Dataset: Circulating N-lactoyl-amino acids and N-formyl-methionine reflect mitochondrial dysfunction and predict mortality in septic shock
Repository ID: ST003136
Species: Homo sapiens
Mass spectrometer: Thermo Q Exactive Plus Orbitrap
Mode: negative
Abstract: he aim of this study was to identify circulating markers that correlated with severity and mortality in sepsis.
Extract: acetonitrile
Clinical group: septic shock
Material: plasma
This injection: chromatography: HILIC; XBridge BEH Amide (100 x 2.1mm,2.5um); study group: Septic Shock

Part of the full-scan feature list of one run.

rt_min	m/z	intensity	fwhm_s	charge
2.67	154.062	9.3e4	21	-
2.67	265.057	9.1e4	19	-
2.67	99.046	9.0e4	25	-
2.67	194.906	8.5e4	25	-
2.67	148.983	8.4e4	29	-
2.67	194.004	8.4e4	12	-
2.67	183.061	8.1e4	17	-
2.67	210.044	7.9e4	14	-
2.67	105.019	7.5e4	14	-
2.67	89.990	6.7e4	15	-
2.67	214.955	6.4e4	6	-
2.67	90.027	5.4e4	15	-
2.67	173.004	5.0e4	19	-
2.67	204.979	5.0e4	25	-
2.67	271.077	4.9e4	21	-
2.67	274.976	4.8e4	7	-
2.67	465.250	4.6e4	34	-
2.67	206.968	4.1e4	26	-
2.67	245.093	3.3e4	17	-
2.69	213.017	9.1e5	11	1
2.69	117.051	6.3e5	24	-
2.69	219.037	4.3e5	12	-
2.69	71.050	3.8e5	31	1
2.69	96.970	2.4e5	12	-
2.69	127.001	2.2e5	32	-
2.69	167.035	1.7e5	19	-
2.69	136.052	1.6e5	29	-
2.69	221.999	1.2e5	25	-
2.69	123.045	9.5e4	22	-
2.69	259.099	5.9e4	6	-
2.69	221.067	5.6e4	17	-
2.69	151.993	3.9e4	27	-
2.69	123.009	3.6e4	24	-
2.69	158.090	3.1e4	11	-
2.71	117.051	5.5e5	9	-
2.71	117.099	2.7e5	9	-
2.71	87.037	1.1e5	11	-
2.71	86.983	9.9e4	6	-
2.71	570.341	8.7e4	30	-
2.71	471.061	6.8e4	22	-
2.71	90.048	6.2e4	12	-
2.71	165.019	5.6e4	20	-
2.71	242.109	4.7e4	10	-
2.71	241.218	3.6e4	66	-
2.71	234.048	3.6e4	10	-
2.71	130.957	3.4e4	18	-
2.74	143.108	7.5e5	7	1
2.74	117.013	2.4e5	7	-
2.74	122.037	1.6e5	22	-
2.74	86.970	1.4e5	29	-
2.74	134.895	1.4e5	16	-
2.74	136.892	3.5e4	12	-
2.74	243.082	3.2e4	12	-
2.76	85.005	8.5e5	15	1
2.76	293.055	7.2e5	12	1
2.76	110.036	5.9e5	29	-
2.76	200.017	5.2e5	22	-
2.76	89.025	4.7e5	11	-
2.76	126.031	4.0e5	31	-
2.76	227.087	2.1e5	15	-
2.76	125.036	2.0e5	12	-
2.76	243.104	1.7e5	12	-
2.76	117.041	1.4e5	5	-
2.76	117.069	1.3e5	10	-
2.76	130.011	8.8e4	29	-
2.76	317.099	7.6e4	11	-
2.76	228.028	5.5e4	17	-
2.76	349.242	5.4e4	19	-
2.76	141.044	4.4e4	22	-
2.78	143.108	7.6e5	14	1
2.78	257.078	5.0e5	11	1
2.78	166.027	2.1e5	21	-
2.78	167.066	1.9e5	16	-
2.78	203.042	1.3e5	10	-
2.78	204.034	1.0e5	20	-
2.78	206.018	7.0e4	24	-
2.78	87.020	6.6e4	27	-
2.78	132.067	4.2e4	10	-
2.78	246.038	3.8e4	20	-
2.78	111.082	3.4e4	24	-
2.78	185.033	3.2e4	25	-
2.78	213.150	3.2e4	14	-
2.80	442.122	3.2e5	10	1
2.80	320.074	1.8e5	11	-
2.80	369.080	1.5e5	19	-
2.80	155.071	1.5e5	26	-
2.80	218.989	1.3e5	24	-
2.80	151.997	6.5e4	29	-
2.80	345.094	6.5e4	11	-
2.82	117.059	7.2e5	26	-
2.82	199.059	3.0e5	22	-
2.82	230.064	1.8e5	19	-
2.82	117.064	1.1e5	21	-
2.82	295.103	6.2e4	22	-
2.82	247.032	4.5e4	21	-
2.82	198.010	4.3e4	22	-
2.82	285.129	4.1e4	5	-
2.82	348.104	4.0e4	9	-
2.82	233.155	3.5e4	30	-
2.84	172.022	1.8e5	29	-
2.84	196.048	1.4e5	12	-
2.84	257.101	8.5e4	17	-
2.84	310.015	5.9e4	16	-
2.84	171.986	5.0e4	15	-
2.84	357.003	4.2e4	29	-
2.84	283.962	4.1e4	16	-
2.84	352.987	3.8e4	10	-
2.84	205.039	3.4e4	6	-
2.86	159.077	2.7e5	12	-
2.86	117.070	1.2e5	16	-
2.86	269.014	1.1e5	22	-
2.86	144.967	1.1e5	21	-
2.86	205.072	9.4e4	15	-
2.86	241.995	7.2e4	12	-
2.86	243.028	6.4e4	16	-
2.86	147.978	5.0e4	21	-
2.86	219.099	4.9e4	7	-
2.86	116.368	4.4e4	16	-
2.86	130.041	3.7e4	19	-
2.88	197.007	5.6e5	21	-
2.88	125.024	4.5e5	17	-
2.88	227.054	4.3e5	20	1
2.88	169.012	3.6e5	29	-
2.88	195.054	1.3e5	11	-
2.88	146.966	1.2e5	21	-
2.88	90.022	9.9e4	12	-
2.88	175.014	6.8e4	21	-
2.88	281.089	5.4e4	20	-
2.88	328.115	4.7e4	10	-
2.88	301.123	4.2e4	17	-
2.88	182.044	3.9e4	21	-
2.88	234.963	3.3e4	16	-
2.88	163.061	3.2e4	9	-
2.88	368.087	3.1e4	11	-
2.90	302.042	3.7e5	22	1
2.90	217.089	1.8e5	12	-
2.90	203.027	1.4e5	20	-
2.90	235.119	1.2e5	17	-
2.90	117.750	5.1e4	15	-
2.90	87.000	4.7e4	12	-
2.90	101.981	3.8e4	21	-
2.90	90.023	3.5e4	10	-
2.90	243.992	3.4e4	21	-
2.92	87.045	3.5e5	15	-
2.92	86.982	1.1e5	9	-
2.92	89.991	5.2e4	9	-
2.92	201.038	3.9e4	12	-
2.92	122.024	3.6e4	10	-
2.92	186.077	3.5e4	6	-
2.94	216.093	4.7e4	11	-
2.96	300.039	1.2e5	37	-
2.96	249.036	5.6e4	21	-
2.96	322.063	5.5e4	9	-
2.96	347.085	5.0e4	9	-
2.96	81.035	4.6e4	21	-
2.96	170.991	3.7e4	25	-
2.96	118.005	3.2e4	29	-
2.98	284.089	9.3e5	11	1
2.98	125.024	4.1e5	9	-
2.98	128.035	2.6e5	26	-
2.98	320.066	1.7e5	9	-
2.98	117.042	1.3e5	17	-
2.98	372.105	6.7e4	9	-
2.98	342.047	5.6e4	9	-
2.98	160.044	5.4e4	22	-
2.98	222.937	5.3e4	22	-
2.98	93.035	4.4e4	19	-
2.98	173.957	3.4e4	12	-
2.98	274.976	3.2e4	10	-
2.98	111.039	3.2e4	24	-
3.00	161.046	3.3e5	34	1
3.00	132.075	2.0e5	24	-
3.00	117.099	1.7e5	9	-
3.00	157.048	1.7e5	21	-
3.00	366.092	9.5e4	9	-
3.00	91.040	8.9e4	11	-
3.00	388.074	5.7e4	11	-
3.00	191.010	5.4e4	19	-
3.00	306.071	5.0e4	10	-
3.00	117.074	4.4e4	10	-
3.00	319.063	3.8e4	10	-
3.00	156.965	3.3e4	16	-
3.03	147.066	4.9e5	15	-
3.03	149.047	1.5e5	11	-
3.03	152.047	1.5e5	10	-
3.03	341.110	1.2e5	11	-
3.03	203.033	8.2e4	10	-
3.03	106.041	8.1e4	33	-
3.03	263.054	7.0e4	9	-
3.03	180.926	4.1e4	24	-
3.03	394.087	3.6e4	7	-
3.03	286.974	3.6e4	21	-
3.03	285.036	3.4e4	7	-
3.05	130.023	3.8e5	15	-
3.05	177.040	1.9e5	37	-
3.05	216.034	9.3e4	12	-
3.05	223.020	3.7e4	21	-
3.05	266.028	3.6e4	9	-
3.07	213.002	1.1e5	11	-
3.09	157.013	3.3e5	5	-
3.09	124.002	2.3e5	81	-
3.09	137.024	1.9e5	20	-
3.09	217.034	1.0e5	5	-
3.09	135.012	9.2e4	9	-
3.09	275.997	6.4e4	10	-
3.09	120.057	4.1e4	30	-
3.09	153.067	3.6e4	7	-
3.11	428.106	3.7e5	6	-
3.11	192.990	3.0e5	5	-
3.11	91.030	2.6e5	95	-
3.11	194.987	9.5e4	6	-
3.11	74.962	6.6e4	26	-
3.11	84.029	4.5e4	57	-
3.11	143.021	4.0e4	31	-
3.13	306.058	4.9e5	8	1
3.13	435.089	4.0e5	5	1
3.13	119.947	1.9e5	6	-
3.13	239.009	1.7e5	5	-
3.13	248.979	7.9e4	4	-
3.13	807.523	7.1e4	9	-
3.13	241.006	5.1e4	6	-
3.13	344.208	3.6e4	10	-
3.15	96.970	5.2e5	4	-
3.15	197.808	3.5e5	14	-
3.15	195.811	2.6e5	14	-
3.15	303.083	1.9e5	11	-
3.15	199.805	1.5e5	15	-
3.15	383.047	1.3e5	5	-
3.15	278.989	8.3e4	9	-
3.15	135.066	7.4e4	10	-
3.15	129.014	6.3e4	16	-
3.15	121.944	5.9e4	5	-
3.17	85.030	1.0e6	15	-
3.17	250.949	4.9e5	7	-
3.17	159.103	2.7e5	23	-
3.17	425.121	2.2e5	8	1
3.17	465.100	1.9e5	6	-
3.17	186.056	1.3e5	13	-
3.17	302.899	1.0e5	7	-
3.17	304.897	9.5e4	6	-
3.17	224.819	9.3e4	9	-
3.17	158.871	8.9e4	9	-
3.17	195.087	6.5e4	7	-
3.17	266.923	5.3e4	6	-
3.17	132.020	4.5e4	77	-
3.17	196.843	4.1e4	6	-
3.19	108.902	6.2e5	14	-
3.19	154.881	4.8e5	9	-
3.19	269.151	4.5e5	7	-
3.19	210.842	4.4e5	11	-
3.19	290.919	4.1e5	7	-
3.19	266.804	4.0e5	11	-
3.19	252.946	3.1e5	6	-
3.19	92.026	2.6e5	11	-
3.19	110.025	2.6e5	8	-
3.19	443.075	2.0e5	6	-
3.19	136.028	1.9e5	7	-
3.19	281.020	1.9e5	8	-
3.19	282.778	1.8e5	11	-
3.19	326.760	1.8e5	11	-
3.19	337.041	1.7e5	7	-
3.19	273.171	1.6e5	7	-
3.19	168.858	1.5e5	9	-
3.19	783.478	1.5e5	6	-
3.19	132.900	1.5e5	17	-
3.19	281.023	1.4e5	8	-
3.19	201.027	1.3e5	8	-
3.19	398.105	1.2e5	12	-
3.19	342.734	1.2e5	9	-
3.19	317.066	1.1e5	6	-
3.19	200.057	1.1e5	9	-
3.19	137.892	1.0e5	15	-
3.19	559.103	9.7e4	5	-
3.19	581.240	9.1e4	8	-
3.19	202.072	8.7e4	12	-
3.19	384.719	8.5e4	9	-
3.19	211.098	7.9e4	9	-
3.19	171.832	7.5e4	13	-
3.19	288.770	7.2e4	9	-
3.19	228.813	7.1e4	9	-
3.19	92.925	7.1e4	15	-
3.19	228.966	6.6e4	5	-
3.19	400.693	6.3e4	9	-
3.19	134.047	5.6e4	24	-
3.19	156.878	4.6e4	7	-
3.19	204.030	4.3e4	11	-
3.19	197.068	4.2e4	6	-
3.21	188.035	1.0e6	9	1
3.21	268.801	6.8e5	11	-
3.21	280.037	4.7e5	8	-
3.21	270.798	4.2e5	11	-
3.21	110.899	4.2e5	15	-
3.21	208.845	3.7e5	11	-
3.21	293.998	3.3e5	8	-
3.21	147.030	3.1e5	12	-
3.21	149.987	2.8e5	11	-
3.21	284.775	2.4e5	12	-
3.21	212.839	2.2e5	11	-
3.21	144.045	2.0e5	9	-
3.21	343.995	1.9e5	13	-
3.21	328.757	1.9e5	9	-
3.21	371.105	1.6e5	15	-
3.21	226.816	1.4e5	9	-
3.21	282.033	1.3e5	8	-
3.21	272.795	1.2e5	9	-
3.21	166.861	1.2e5	9	-
3.21	344.730	1.0e5	9	-
3.21	159.030	1.0e5	13	-
3.21	215.033	8.7e4	14	-
3.21	289.120	8.6e4	6	-
3.21	528.090	8.3e4	12	-
3.21	402.689	8.1e4	9	-
3.21	217.066	7.9e4	12	-
3.21	207.054	7.3e4	6	-
3.21	175.025	7.0e4	13	-
3.21	342.078	6.9e4	12	-
3.21	330.754	6.5e4	9	-
3.21	386.716	6.4e4	11	-
3.21	189.004	6.3e4	13	-
3.21	281.176	6.3e4	11	-
3.21	300.749	6.2e4	8	-
3.21	271.155	6.2e4	11	-
3.21	476.183	6.2e4	9	-
3.21	236.057	6.1e4	8	-
3.21	125.900	6.1e4	8	-
3.21	197.032	5.7e4	7	-
3.21	140.035	5.2e4	8	-
3.21	70.261	5.0e4	5	-
3.21	187.134	5.0e4	12	-
3.21	192.088	4.8e4	12	-
3.21	213.041	4.7e4	18	-
3.21	446.671	4.3e4	6	-
3.21	495.297	4.2e4	21	-
3.21	163.840	3.6e4	15	-
3.23	136.892	8.8e5	17	-
3.23	149.046	7.5e5	12	1
3.23	99.009	5.6e5	13	-
3.23	98.967	4.3e5	11	-
3.23	257.078	3.8e5	9	1
3.23	145.014	2.1e5	15	-
3.23	170.997	1.9e5	12	-
3.23	261.087	1.8e5	7	-
3.23	169.834	1.7e5	13	-
3.23	219.037	1.6e5	13	-
3.23	167.837	1.2e5	14	-
3.23	182.032	1.2e5	13	-
3.23	329.153	1.2e5	9	-
3.23	214.028	1.0e5	8	-
3.23	267.135	1.0e5	13	-
3.23	200.031	1.0e5	8	-
3.23	152.035	9.2e4	9	-
3.23	90.010	9.1e4	55	-
3.23	200.093	9.0e4	9	-
3.23	526.248	7.8e4	8	-
3.23	226.997	6.7e4	12	-
3.23	186.077	6.6e4	13	-
3.23	340.737	6.6e4	6	-
3.23	257.043	6.5e4	8	-
3.23	135.971	6.4e4	77	-
3.23	112.896	6.3e4	12	-
3.23	269.140	6.1e4	7	-
3.23	239.040	5.8e4	5	-
3.23	429.077	5.5e4	8	-
3.23	160.869	5.5e4	14	-
3.23	264.018	4.8e4	12	-
3.23	273.038	4.0e4	9	-
3.23	387.166	3.8e4	12	-
3.23	336.160	3.7e4	11	-
3.25	71.014	6.8e5	15	-
3.25	164.840	5.4e5	15	-
3.25	135.895	3.2e5	17	-
3.25	216.124	2.2e5	15	-
3.25	245.139	1.7e5	12	-
3.25	391.042	1.5e5	28	-
3.25	123.902	1.3e5	23	-
3.25	191.013	1.1e5	13	-
3.25	175.001	1.1e5	11	-
3.25	129.015	1.0e5	9	-
3.25	207.088	9.3e4	7	-
3.25	83.014	8.8e4	12	-
3.25	291.075	8.7e4	9	-
3.25	262.620	8.6e4	20	-
3.25	134.061	8.2e4	8	-
3.25	246.044	7.4e4	9	-
3.25	200.986	6.8e4	12	-
3.25	288.073	6.7e4	9	-
3.25	279.160	6.7e4	8	-
3.25	248.096	6.7e4	12	-
3.25	373.102	6.2e4	13	-
3.25	382.721	5.9e4	7	-
3.25	199.002	5.6e4	12	-
3.25	173.039	5.5e4	15	-
3.25	214.837	5.4e4	8	-
3.25	199.011	5.3e4	11	-
3.25	122.036	5.2e4	11	-
3.25	335.038	4.7e4	5	-
3.25	346.728	4.2e4	7	-
3.25	129.026	3.6e4	11	-
3.27	263.064	9.0e5	12	-
3.27	162.843	6.9e5	15	-
